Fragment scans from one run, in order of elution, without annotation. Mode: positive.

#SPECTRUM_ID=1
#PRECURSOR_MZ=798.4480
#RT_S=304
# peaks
89.0661|2768;
103.0363|3840;
133.0875|5536;
177.1152|10000;
191.0875|2856;
323.1727|2947;
324.1817|3215;
334.1559|4553;
339.0803|2411;
413.2482|3215;
421.1101|5268;
423.2375|2768;
485.1361|2411;
497.2777|3036;
516.1568|7589;
550.2616|2947;
636.4287|6249;
649.2559|3483;
675.2866|2500;
753.1166|4196;
759.5767|2856;
774.1045|5713;
774.7668|6176;
781.0782|2500;
781.4595|5822;
789.2703|3392;
796.0264|2947

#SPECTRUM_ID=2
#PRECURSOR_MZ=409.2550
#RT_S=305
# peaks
84.0842|669;
130.0895|820;
139.1033|394;
153.1000|373;
280.2050|10000;
280.2153|4833;
281.2077|1857;
324.1938|347;
324.2194|332;
364.2623|5942;
365.3023|607;
368.1483|582;
368.1819|399;
369.1451|312;
369.1679|3292;
391.2704|403;
392.2746|311

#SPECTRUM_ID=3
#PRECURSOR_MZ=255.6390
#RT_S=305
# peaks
95.0778|5547;
95.0858|3203;
128.0641|5435;
129.0719|3438;
135.1211|3438;
141.0741|4688;
142.0762|8438;
143.0841|6641;
156.0974|6509;
157.1013|9175;
165.0664|6958;
167.0802|3516;
170.1116|3594;
171.1203|5703;
175.0712|5859;
178.0741|4790;
178.0824|4675;
183.0808|3203;
191.0898|3516;
193.0844|3281;
193.1019|9062;
195.1178|3594;
201.0763|3906;
211.1199|4456;
221.0954|10000;
238.1571|5078;
238.2249|3281;
239.1084|8672

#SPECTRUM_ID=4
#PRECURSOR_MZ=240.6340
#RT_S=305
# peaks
79.0571|3225;
84.0806|10000;
102.0547|2581;
107.0453|3628;
120.0861|2983;
123.0859|2339;
128.0663|3872;
137.0660|2339;
138.0263|2258;
142.0648|3306;
143.0806|2419;
144.1009|3708;
167.0903|2661;
178.0883|2258;
179.0815|2742;
180.0912|3872;
183.0813|4758;
195.0836|9961;
195.1017|5806;
196.1171|3145;
197.0665|2661;
197.1255|3306;
198.1137|8550;
208.0839|3225;
208.1161|5000;
223.0798|5645;
223.1070|3225;
224.1127|2661

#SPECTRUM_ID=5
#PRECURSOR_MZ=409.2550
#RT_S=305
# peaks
130.0893|1059;
194.1098|432;
280.2050|10000;
281.2089|1937;
281.2203|412;
282.2179|309;
324.2037|456;
337.2398|668;
364.2610|4905;
364.2822|384;
365.2584|481;
365.2789|1290;
365.3011|525;
369.1645|2842

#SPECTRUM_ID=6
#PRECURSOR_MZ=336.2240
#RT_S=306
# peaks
96.0934|493;
109.0715|413;
121.1011|493;
123.0796|413;
135.1175|433;
143.0823|403;
145.1050|715;
149.0195|605;
159.1211|645;
163.1080|413;
171.1155|473;
173.0970|524;
226.2285|433;
231.1915|504;
239.1153|796;
241.1887|826;
248.1652|463;
250.2210|433;
254.1173|10000;
254.1342|2085;
255.1074|544;
255.1244|2209;
277.0628|413;
277.8535|554;
283.2034|906;
318.2403|413;
318.2563|523;
319.1475|403

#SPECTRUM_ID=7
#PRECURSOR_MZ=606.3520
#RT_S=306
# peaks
87.0415|10000;
89.0595|3176;
99.0794|1229;
103.0363|1015;
103.0470|1095;
127.0398|1335;
131.0720|982;
131.0822|3716;
133.0856|8760;
134.0853|1095;
177.1078|1527;
177.1178|2006;
190.9454|988;
191.0907|1175;
195.1215|881;
219.1196|1095;
221.1397|1976;
239.1445|1202;
263.1015|881;
324.1650|1896;
469.2102|1068;
504.0105|1736;
563.2899|908;
565.7286|1175;
575.8844|1229;
586.4053|1255;
589.3576|1442;
590.3527|1042

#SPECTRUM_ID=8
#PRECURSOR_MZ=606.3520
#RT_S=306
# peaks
87.0440|10000;
87.0489|4800;
89.0603|1925;
103.0368|1765;
131.0694|2357;
133.0869|8774;
134.0859|1375;
143.1058|975;
149.0271|864;
173.1197|997;
177.1098|2852;
178.1270|1951;
187.1338|1153;
191.0883|1396;
219.1278|2084;
231.1646|864;
277.2350|1666;
370.1189|1064;
377.2141|1375;
380.0339|975;
422.3924|1307;
525.7592|1020;
547.0391|931;
569.2478|1197;
577.3839|1042;
589.3586|3435;
590.3402|1237;
603.1601|975

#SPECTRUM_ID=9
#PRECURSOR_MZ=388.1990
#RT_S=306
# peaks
100.1138|2772;
114.0919|4003;
114.0971|2830;
133.0238|2772;
144.0545|3268;
173.0596|3565;
182.1516|3565;
199.1488|3068;
207.1085|4557;
220.0306|3268;
245.1390|2970;
248.0542|4060;
255.1444|4357;
269.1946|3565;
276.7206|3268;
280.2119|3366;
286.0584|3366;
301.1490|4155;
308.0794|9012;
308.1881|8417;
324.2316|3068;
325.1611|2970;
327.0634|3664;
336.3072|9113;
341.0229|3467;
348.1840|7637;
352.0842|2772;
388.1949|10000

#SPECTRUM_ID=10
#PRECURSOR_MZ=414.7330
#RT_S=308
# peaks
58.0355|958;
80.0543|3767;
87.0432|884;
89.0596|5225;
90.0653|1277;
102.0683|3364;
114.0974|1621;
124.0814|2578;
129.0533|860;
133.0852|2308;
135.0921|1179;
141.0889|1252;
142.1636|1204;
149.0192|2517;
149.0261|3962;
167.0373|1720;
207.0632|10000;
211.1211|1327;
245.1858|909;
245.2059|1007;
252.1119|835;
272.2004|1400;
277.0822|1056;
295.0976|1473;
317.1620|860;
320.0573|1154;
380.2671|933;
397.1523|1351

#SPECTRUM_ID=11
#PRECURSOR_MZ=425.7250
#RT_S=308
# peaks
89.0605|10000;
114.0918|5928;
133.0865|9160;
133.0977|1501;
144.0762|3723;
149.0233|1411;
151.0746|1862;
159.1517|1321;
166.0875|1621;
177.1119|4895;
210.1554|2673;
213.1916|3003;
227.1777|2883;
233.0693|1411;
239.1427|1501;
284.1479|2854;
296.1939|2642;
300.0622|1411;
305.1523|1261;
327.2888|3184;
338.1232|1892;
377.0710|1652;
385.1653|6787;
399.2078|1532;
403.2148|3535;
425.7253|3391

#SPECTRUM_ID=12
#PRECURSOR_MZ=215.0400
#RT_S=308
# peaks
68.9965|430;
91.0563|792;
91.0623|300;
105.0763|462;
115.0583|1101;
116.0623|900;
117.0759|428;
119.0841|692;
128.0617|692;
129.0709|1038;
131.0864|2029;
141.0725|750;
145.0673|1088;
145.0737|307;
159.0884|405;
169.0697|372;
172.0507|346;
172.1157|447;
186.1326|314;
187.0755|10000;
188.0806|2432;
199.1119|511;
200.0495|410

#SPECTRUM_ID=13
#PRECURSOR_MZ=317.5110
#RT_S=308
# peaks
81.0688|2434;
107.0821|1656;
109.1039|1471;
142.0102|1619;
152.0599|1508;
156.1004|2427;
162.1302|1692;
175.0708|2318;
185.1295|1434;
187.0829|1508;
189.0945|2427;
190.0968|3496;
203.0695|1325;
205.0887|3238;
208.1414|2391;
219.1509|1729;
228.1508|1398;
235.1083|2281;
237.1657|1471;
240.1157|2281;
251.1333|2097;
253.1591|1729;
254.1819|1398;
257.2237|1692;
269.2162|1839;
278.1430|2457;
282.1587|5090;
299.2066|10000

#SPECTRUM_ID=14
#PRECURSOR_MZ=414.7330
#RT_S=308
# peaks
80.0594|3970;
87.0446|1683;
89.0598|7251;
89.0690|1770;
102.0655|2742;
103.0733|1476;
114.0891|1600;
133.0867|5649;
141.0946|1476;
149.0206|3989;
149.0283|6587;
159.0852|1309;
167.0375|2327;
177.1123|1412;
201.0967|1371;
207.0632|10000;
207.0730|2585;
246.1566|914;
247.0439|1143;
288.1689|2747;
298.1607|1766;
311.1347|956;
314.2155|1288;
315.3035|894;
352.1929|956;
375.2101|956;
397.2093|1288;
398.3016|1169

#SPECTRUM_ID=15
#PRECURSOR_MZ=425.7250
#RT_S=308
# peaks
89.0604|9224;
90.0638|1425;
100.1139|1082;
114.0909|2756;
121.0358|1021;
133.0838|9961;
133.1052|1338;
134.0957|1224;
144.0791|10000;
166.1204|1061;
177.1060|3022;
177.1177|3691;
210.1431|1367;
220.1241|1061;
227.1030|1449;
227.1721|1327;
296.1859|2286;
349.2073|1041;
355.2298|1388;
375.1938|1041;
385.1551|6143;
385.1728|4897;
386.1652|1245;
404.7077|1428;
408.2841|1245;
409.1844|2429;
409.2701|1348;
425.7196|8291

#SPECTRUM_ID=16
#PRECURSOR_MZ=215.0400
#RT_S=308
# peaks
68.9996|474;
91.0542|510;
115.0506|399;
115.0597|464;
116.0622|896;
117.0703|436;
117.0789|300;
129.0687|583;
131.0858|1482;
145.0669|674;
159.0800|807;
187.0759|10000;
188.0763|341;
188.0826|529;
200.0480|632

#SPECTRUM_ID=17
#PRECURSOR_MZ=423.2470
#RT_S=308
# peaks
58.0424|370;
73.0276|1176;
80.0541|1538;
80.0597|726;
87.0434|954;
87.0487|382;
89.0602|9160;
102.0675|4792;
102.0735|1229;
124.0806|2737;
133.0865|10000;
146.0933|944;
155.0999|466;
177.1116|928;
178.1189|429;
292.1457|338

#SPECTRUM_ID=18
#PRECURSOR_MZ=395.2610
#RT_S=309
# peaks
101.0654|1190;
107.0927|1976;
109.0996|1428;
133.0770|1238;
155.0899|1166;
163.0834|1523;
165.1038|1691;
218.0886|1190;
218.1167|2856;
225.1671|1643;
225.7408|1381;
237.1556|3809;
243.1785|3071;
279.1945|1278;
342.2440|5879;
343.2443|2062;
355.1445|1548;
355.1892|1595;
359.2740|6812;
360.2474|3064;
360.2627|2778;
361.2617|3789;
377.1617|1405;
377.2678|1405;
377.2860|10000;
378.2823|1807;
378.3031|1166;
395.2659|4438

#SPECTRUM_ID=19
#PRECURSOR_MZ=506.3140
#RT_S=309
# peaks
117.0698|783;
182.1644|703;
185.0749|743;
187.1247|1465;
191.1340|864;
193.0551|763;
227.1406|1405;
229.0454|783;
278.2505|1666;
280.2100|10000;
281.2048|843;
301.1028|683;
314.1408|803;
317.1565|662;
323.2623|904;
325.1441|683;
325.2184|1044;
350.2793|2590;
371.0390|662;
371.2067|763;
378.9767|803;
386.3132|722;
393.2134|662;
407.2122|683;
409.2920|4719;
435.1204|763;
461.8489|924;
489.3123|803

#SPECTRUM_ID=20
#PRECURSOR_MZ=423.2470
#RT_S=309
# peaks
73.0290|596;
80.0547|2742;
87.0449|864;
89.0600|7017;
102.0680|3291;
124.0822|3081;
133.0867|10000;
134.0916|331;
146.0926|530;
155.0973|359;
155.1077|394;
177.1119|1451;
177.1200|341

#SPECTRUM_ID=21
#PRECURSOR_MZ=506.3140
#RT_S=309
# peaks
84.0815|3452;
100.1104|754;
116.0709|829;
193.0467|956;
205.1292|654;
220.1896|603;
227.1358|1608;
227.1520|1055;
263.1111|611;
274.1205|670;
280.2065|10000;
280.2277|1123;
281.2070|603;
287.7353|737;
299.1021|788;
332.7980|737;
344.3082|754;
363.2957|787;
407.2075|637;
409.2910|704;
423.2230|754;
427.7963|1089;
428.2274|637;
435.3055|586;
463.3145|704;
478.3021|737;
482.8148|620;
489.1945|1206

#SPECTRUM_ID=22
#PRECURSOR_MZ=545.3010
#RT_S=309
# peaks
344.1844|388;
426.2637|10000;
427.2648|1459

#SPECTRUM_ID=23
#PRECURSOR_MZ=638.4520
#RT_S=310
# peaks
114.1011|2579;
193.0512|1911;
209.1660|3201;
224.1367|2090;
227.1734|3422;
241.1652|3022;
323.2308|2223;
341.2489|2533;
354.2425|2356;
382.3060|4667;
439.3739|3955;
445.3520|2934;
453.3339|3867;
509.8898|1956;
510.3911|3513;
510.4050|3300;
549.3911|1956;
566.4198|10000;
566.9216|3398;
567.4296|4891;
570.9105|2223;
574.9273|2801;
575.4398|2179;
584.2673|2667;
629.9564|7985;
630.4437|2086;
630.4667|6407;
631.4700|4001

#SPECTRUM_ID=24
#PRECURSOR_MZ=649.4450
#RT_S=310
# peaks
177.1102|2984;
227.1872|2866;
356.2441|3224;
365.2099|3344;
407.7935|3822;
464.3517|6987;
464.8489|5518;
519.1773|2866;
520.3784|3403;
520.8897|3939;
521.3792|10000;
521.8908|6582;
550.8826|4895;
576.9100|3104;
577.4154|8199;
577.4438|3314;
577.9254|8359;
584.4206|4179;
584.8990|3523;
585.9375|4255;
586.9213|2984;
591.1160|3403;
633.4534|2925;
640.2590|2925;
640.4590|5610;
640.9623|8001;
641.4545|5434;
641.9329|4280

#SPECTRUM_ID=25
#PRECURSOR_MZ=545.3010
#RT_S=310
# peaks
426.2639|10000;
427.2690|2024

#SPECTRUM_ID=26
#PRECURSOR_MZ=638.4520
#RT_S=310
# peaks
114.0898|4031;
190.0542|6268;
314.1930|3036;
324.2753|2983;
324.7560|2617;
337.2205|5760;
404.1282|3036;
438.8445|2722;
444.8320|2722;
501.3864|4972;
509.8849|7749;
510.8886|4553;
558.4092|6855;
566.4273|10000;
566.9232|5464;
566.9473|4142;
569.4344|2930;
573.4214|4344;
573.9003|5394;
574.9601|5707;
575.4413|2793;
580.4084|3768;
605.3071|4293;
617.9408|5497;
629.4658|5966;
630.4543|9101;
630.4973|4031;
630.9142|3455

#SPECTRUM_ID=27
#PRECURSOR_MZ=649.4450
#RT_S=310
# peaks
114.0880|2274;
133.0896|2327;
394.1086|2700;
464.3401|2466;
473.2235|2234;
520.8778|9263;
521.3668|6470;
521.3880|2653;
527.8812|2327;
564.6705|2370;
567.4123|2141;
577.4077|10000;
577.4260|5688;
577.9111|9325;
578.4138|4997;
584.3979|3211;
585.9378|5028;
586.4290|6796;
614.1431|2374;
628.9512|2327;
631.4271|2933;
632.3843|3677;
633.3823|2187;
640.4531|3723;
640.9434|4675;
640.9744|2187;
641.4466|2141;
642.4518|2606

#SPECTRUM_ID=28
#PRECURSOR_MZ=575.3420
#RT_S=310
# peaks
89.0587|2198;
90.0657|1180;
133.0858|10000;
133.0961|1288;
134.0962|1770;
143.1009|605;
143.1107|1284;
177.1163|812;
187.1372|693;
196.1316|605;
207.1263|635;
217.1138|605;
227.1768|736;
231.1654|1520;
240.1558|1180;
241.1711|576;
335.0678|812;
388.7982|1653;
389.8254|590;
422.1590|649;
454.8531|693;
526.8716|723;
531.3098|900;
552.4144|605;
553.4817|767;
554.8837|649;
556.3385|708;
567.4157|885

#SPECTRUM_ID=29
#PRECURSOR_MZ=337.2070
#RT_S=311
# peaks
107.0865|4546;
119.0864|6802;
121.0664|6078;
121.0747|5262;
121.1006|8205;
121.1109|5595;
123.0811|4583;
133.1031|7544;
171.1164|5092;
175.1181|5151;
181.1063|5417;
185.1316|6942;
213.1291|4535;
241.1765|4834;
241.1943|8058;
242.1989|4815;
249.1892|6108;
265.1918|7219;
275.1682|4317;
277.2134|9764;
277.2246|7703;
283.2059|9254;
289.2216|5137;
301.2114|4908;
304.1523|7038;
304.1665|6185;
307.2312|5369;
319.2286|10000

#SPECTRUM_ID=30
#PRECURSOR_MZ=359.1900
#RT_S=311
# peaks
123.1164|4409;
135.0788|3137;
137.0955|5054;
143.0922|4502;
181.1281|5054;
182.1368|3767;
187.1089|3674;
195.0783|3400;
205.0903|3951;
207.0804|4809;
223.0627|4686;
223.0808|5603;
235.1574|7716;
241.1685|3400;
246.1801|5054;
253.0935|8338;
255.0961|3902;
255.1073|4593;
257.0811|6525;
259.1389|3123;
264.7216|3123;
277.1566|4686;
299.1718|5662;
313.1569|7809;
324.1912|4319;
342.2122|5877;
342.2788|3400;
359.1922|10000

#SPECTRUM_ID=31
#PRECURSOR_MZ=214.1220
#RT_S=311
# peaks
82.0274|761;
91.0590|439;
93.9889|967;
117.0629|439;
128.0644|556;
129.0701|615;
131.0881|673;
132.0097|410;
141.0695|794;
145.0725|732;
151.0522|512;
157.0850|586;
169.1047|1390;
170.1027|571;
171.0736|600;
171.0845|454;
171.0990|1066;
171.1058|1881;
171.1147|966;
172.1103|1186;
184.1107|2996;
185.1216|10000;
186.1252|2035;
187.0702|746;
187.0813|2313;
198.1297|3616;
199.1374|3601;
207.0858|1317

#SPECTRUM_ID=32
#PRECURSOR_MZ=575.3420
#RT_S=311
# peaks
89.0560|2585;
89.0637|2717;
99.0404|1278;
99.0511|947;
117.0588|906;
131.0674|1057;
133.0846|10000;
133.0917|2607;
143.1037|2378;
152.1044|868;
155.0781|1152;
177.1115|2064;
210.1537|1057;
241.1676|821;
296.7050|1278;
366.1280|821;
381.3002|978;
382.6943|821;
414.3068|1089;
462.3719|978;
486.1003|1247;
486.2748|1010;
492.7248|1057;
514.2971|1049;
526.8619|1010;
540.0957|1010;
540.1871|836;
566.4067|868

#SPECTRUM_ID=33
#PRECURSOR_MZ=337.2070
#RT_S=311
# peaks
93.0769|3504;
95.0840|2938;
107.0842|3549;
121.0971|2526;
121.1035|6798;
123.0828|2405;
131.0877|5230;
135.1188|3207;
136.1344|2519;
143.0851|2993;
147.1201|2354;
159.1163|3016;
161.1371|3511;
187.1451|3091;
241.1955|3893;
249.1834|2748;
251.1395|2290;
259.2075|2938;
275.1897|2519;
277.2112|2674;
277.2218|8363;
283.2051|3398;
289.2147|3398;
297.1268|2863;
301.2131|3031;
304.1599|10000;
319.1776|9072;
320.1908|5203

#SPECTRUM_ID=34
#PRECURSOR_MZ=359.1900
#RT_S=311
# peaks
123.0510|6021;
128.1462|4317;
163.1574|6021;
181.1116|7043;
181.1421|4658;
188.0881|3749;
195.0912|6249;
196.1131|4317;
200.0843|4203;
205.0896|10000;
210.1422|3749;
233.1149|6014;
235.0723|4886;
235.1145|7726;
241.0897|7498;
244.1021|7836;
267.0665|3863;
269.1519|5114;
273.0759|3635;
278.8557|6249;
279.1790|8405;
313.1520|7278;
318.2444|6477;
320.1484|3749;
322.2661|4203;
324.1646|9431;
342.2178|3635;
342.2593|4203

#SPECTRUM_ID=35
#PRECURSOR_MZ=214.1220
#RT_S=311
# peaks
81.0748|1006;
90.9077|700;
91.0560|720;
115.0542|2020;
120.0301|1080;
129.0698|1281;
141.0708|740;
142.0721|2200;
151.0569|940;
156.0842|800;
157.0849|980;
157.0955|1620;
158.0943|760;
167.0910|740;
168.0675|960;
170.0943|945;
170.1034|800;
171.0994|1526;
171.1077|2654;
174.0557|860;
184.1088|3940;
185.1211|10000;
186.1209|1000;
187.0784|1560;
198.1247|1270;
198.1339|1870;
199.1298|2000;
200.0795|1000

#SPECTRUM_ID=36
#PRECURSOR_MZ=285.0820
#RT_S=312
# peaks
100.0802|390;
129.0710|327;
167.0898|313;
168.0980|468;
183.0815|310;
183.1202|426;
193.1029|457;
197.0962|10000;
198.1000|1248;
225.0920|314;
239.1055|1506;
239.1276|307;
243.0980|421;
243.1110|377;
267.0960|313

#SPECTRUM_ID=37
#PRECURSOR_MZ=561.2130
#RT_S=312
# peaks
109.0296|1019;
114.0907|1284;
114.0969|1698;
127.0391|1898;
145.0492|1351;
153.0609|1042;
187.0599|1516;
200.0827|1612;
225.0917|8929;
267.1728|1564;
276.2207|1612;
295.1682|1871;
295.1829|1516;
313.1798|1208;
341.2431|1397;
354.1579|1469;
371.1118|1137;
390.3136|1185;
439.7986|1019;
443.8303|1469;
472.3436|1279;
489.2488|10000;
490.2408|1919;
517.2344|1113;
533.2289|2280;
533.2487|4547;
533.2625|1847;
534.2198|1421

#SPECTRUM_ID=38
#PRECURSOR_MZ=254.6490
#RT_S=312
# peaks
55.0574|7383;
71.0551|5093;
72.0821|9233;
84.0805|9629;
91.0540|6021;
91.0632|3796;
105.0354|6479;
130.0846|3518;
132.0232|6572;
152.0700|3796;
155.0841|3796;
156.1081|3518;
157.0614|3425;
163.1232|3333;
167.0891|5649;
175.1224|3704;
183.1481|3147;
185.0194|3333;
194.1035|10000;
196.1226|3796;
197.0954|3147;
197.1392|4629;
209.0954|4907;
210.1226|3323;
211.0740|3503;
211.0858|9385;
213.0903|3704;
223.1373|3240

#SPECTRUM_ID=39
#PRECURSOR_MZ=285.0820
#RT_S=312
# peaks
153.0731|446;
154.0814|380;
169.0989|569;
179.0832|385;
184.0845|341;
193.1003|489;
196.0915|409;
197.0977|10000;
198.0999|1670;
211.0715|510;
211.0872|428;
211.1126|430;
211.1276|324;
224.0846|881;
227.1133|338;
230.0980|493;
239.1057|2272;
240.1140|329;
240.1266|439;
243.1058|894;
267.0958|671

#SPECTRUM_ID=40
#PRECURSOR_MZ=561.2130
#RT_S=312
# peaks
95.0894|2848;
114.0913|8357;
139.9122|2975;
155.1266|2405;
187.0618|3418;
195.0041|2975;
225.0873|5255;
225.1033|6405;
313.1866|2722;
314.1902|3354;
321.1035|6332;
340.7696|2469;
367.2690|3166;
381.8126|3797;
424.8062|3166;
446.0544|2595;
460.8425|2975;
462.8494|2405;
470.8554|3228;
489.2363|4114;
489.2596|5760;
490.2575|2532;
504.8470|4938;
517.2502|6455;
518.2484|10000;
533.2299|3034;
533.2505|2789;
534.2428|2839

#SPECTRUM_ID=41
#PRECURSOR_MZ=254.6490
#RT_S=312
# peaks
72.0847|9141;
72.0901|2966;
83.0875|2332;
84.0813|10000;
100.1140|2288;
109.0680|1912;
111.0479|1929;
130.0903|3542;
137.0585|2600;
138.0686|1570;
151.0779|2466;
154.0700|2152;
165.0757|2690;
172.1176|3811;
181.0659|1570;
185.0924|1973;
193.0707|1793;
194.1007|2288;
196.0827|2512;
198.0860|1793;
209.0917|2152;
210.1016|1884;
211.0833|6816;
213.0890|3857;
213.1011|3364;
214.1607|1973;
221.1025|1973;
238.1181|1570

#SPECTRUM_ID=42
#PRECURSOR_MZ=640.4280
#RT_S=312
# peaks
175.1140|2800;
196.1645|2141;
228.1660|3238;
283.1408|2086;
283.2311|2251;
356.2785|2689;
357.2139|2251;
371.1924|2360;
399.2948|2909;
408.2885|2471;
410.3004|2306;
431.0818|2032;
509.3596|2086;
523.3887|2856;
524.3895|3403;
577.9219|2524;
581.3165|1866;
604.4532|2965;
619.9163|3185;
622.2612|2745;
622.4409|10000;
622.4581|7776;
622.4772|3129;
623.4377|3886;
623.4612|5778;
624.2799|4502;
631.4706|1866;
632.4575|3788

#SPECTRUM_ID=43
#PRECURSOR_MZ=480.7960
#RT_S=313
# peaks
114.0916|10000;
210.1534|1729;
223.1593|1633;
227.9779|1136;
228.1595|2249;
277.2649|1562;
279.2069|3173;
286.1859|1090;
295.1989|4263;
322.2125|1444;
324.2350|1184;
335.7323|1823;
335.7463|3273;
351.7387|5726;
351.7506|2602;
352.2334|1136;
379.2643|1090;
405.2201|1128;
408.2755|3466;
408.2971|9031;
408.7905|5370;
418.3044|1136;
422.3201|1208;
423.2280|1573;
445.2725|1136;
447.1184|1350;
464.2953|2551;
475.3358|1587

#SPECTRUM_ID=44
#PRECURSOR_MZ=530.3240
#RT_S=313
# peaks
99.0445|1087;
114.0932|1588;
157.1401|320;
201.0597|387;
243.1687|320;
268.2136|307;
315.1962|340;
332.1562|320;
335.7489|347;
351.7465|320;
363.2540|327;
367.0999|300;
369.1655|10000;
369.1872|958;
370.1685|640;
401.2748|934;
408.2812|856;
414.1087|300;
417.3003|307;
436.0397|327;
455.3506|374;
457.8062|467;
458.3101|307;
464.8412|380;
491.3790|307

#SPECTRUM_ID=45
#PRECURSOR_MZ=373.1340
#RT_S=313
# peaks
109.1002|2221;
139.1126|2505;
149.0223|3131;
158.0995|2334;
158.1105|2049;
166.0894|2049;
177.0609|2334;
179.0781|2619;
179.1035|2164;
191.0469|2049;
201.0975|2108;
269.0945|3531;
272.1057|2903;
273.1742|3131;
285.1056|5562;
285.1173|10000;
292.1102|3075;
293.2160|2449;
300.1612|3075;
311.1586|3303;
311.1730|2962;
312.1589|3872;
333.1668|2619;
337.2472|4328;
338.2409|2449;
340.2594|2962;
355.2518|3832;
355.2705|4270

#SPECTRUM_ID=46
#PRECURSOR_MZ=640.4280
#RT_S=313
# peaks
166.0877|2467;
227.1021|2793;
228.1876|4544;
237.1322|3050;
379.3043|4479;
400.1808|2855;
401.2845|2920;
410.2887|3050;
425.3151|3376;
492.3526|5127;
497.3821|4349;
511.8350|2855;
523.3672|4154;
524.3851|3831;
538.2089|2661;
553.3798|2661;
555.2346|2596;
559.1292|3701;
581.9410|3636;
612.1702|2533;
619.3254|7207;
622.4612|10000;
623.2407|3457;
623.2991|2793;
623.3671|3181;
623.4390|7061;
623.4595|4363;
633.9638|5971

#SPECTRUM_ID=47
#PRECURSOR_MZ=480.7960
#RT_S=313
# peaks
114.0930|7653;
114.0998|3279;
141.9230|1448;
182.1532|1861;
206.1232|2120;
210.1513|2328;
211.1563|1474;
228.1622|2689;
276.7443|2069;
286.2019|2017;
295.1955|5585;
295.7056|1861;
335.7345|1603;
335.7477|1772;
342.2628|4060;
351.7330|4226;
351.7496|10000;
352.2376|2043;
352.2588|2949;
360.2617|3128;
361.1992|1551;
388.8150|2146;
408.2821|7771;
408.7877|6870;
409.2880|2404;
422.3577|1500;
463.2679|2793;
464.1481|1835

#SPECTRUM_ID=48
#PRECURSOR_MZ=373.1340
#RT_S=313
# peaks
72.0800|1749;
80.0311|2811;
83.0913|2297;
98.0737|1474;
127.0763|1474;
128.0566|1440;
133.1053|1577;
151.0315|1268;
165.1392|1268;
174.0298|1371;
228.1058|2159;
229.1753|2571;
229.1883|2262;
257.1496|1751;
273.1698|1542;
285.1072|5429;
285.1177|3008;
310.1479|1885;
311.1483|1744;
311.1649|10000;
313.2079|1302;
327.0809|2331;
345.1894|1371;
355.1522|1577;
355.2659|4286;
356.2273|2228;
357.1416|1371;
358.0769|1440

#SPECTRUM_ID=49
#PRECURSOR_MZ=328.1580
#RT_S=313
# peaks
189.0906|915;
201.0917|1683;
213.0933|332;
225.0923|883;
226.1258|612;
227.1060|1603;
228.1075|312;
243.1016|1428;
250.1376|491;
265.1581|1449;
282.1852|10000;
283.1691|911;
283.1878|1332;
310.1813|408

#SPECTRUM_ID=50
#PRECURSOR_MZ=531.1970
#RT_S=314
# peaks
369.1654|10000;
370.1727|1600

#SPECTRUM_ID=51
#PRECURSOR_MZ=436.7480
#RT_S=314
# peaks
58.0389|735;
72.0783|776;
80.0548|878;
81.0727|816;
89.0603|10000;
90.0640|755;
102.0668|2333;
114.0883|878;
124.0811|2532;
127.0846|653;
133.0859|5796;
134.0884|1000;
150.0997|816;
155.1040|1000;
156.0456|633;
224.1575|673;
227.1811|612;
254.2100|1409;
280.1542|2327;
295.0770|633;
309.9886|1327;
319.1053|1653;
320.1844|1183;
330.2399|1163;
334.1615|959;
345.1840|633;
357.1946|1674;
392.1847|735

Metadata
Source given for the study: cover crops
Preparation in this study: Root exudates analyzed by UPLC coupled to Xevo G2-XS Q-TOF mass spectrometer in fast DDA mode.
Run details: material: root exudate
Data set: CoverCrop RootExudates LCMS/MS DDA
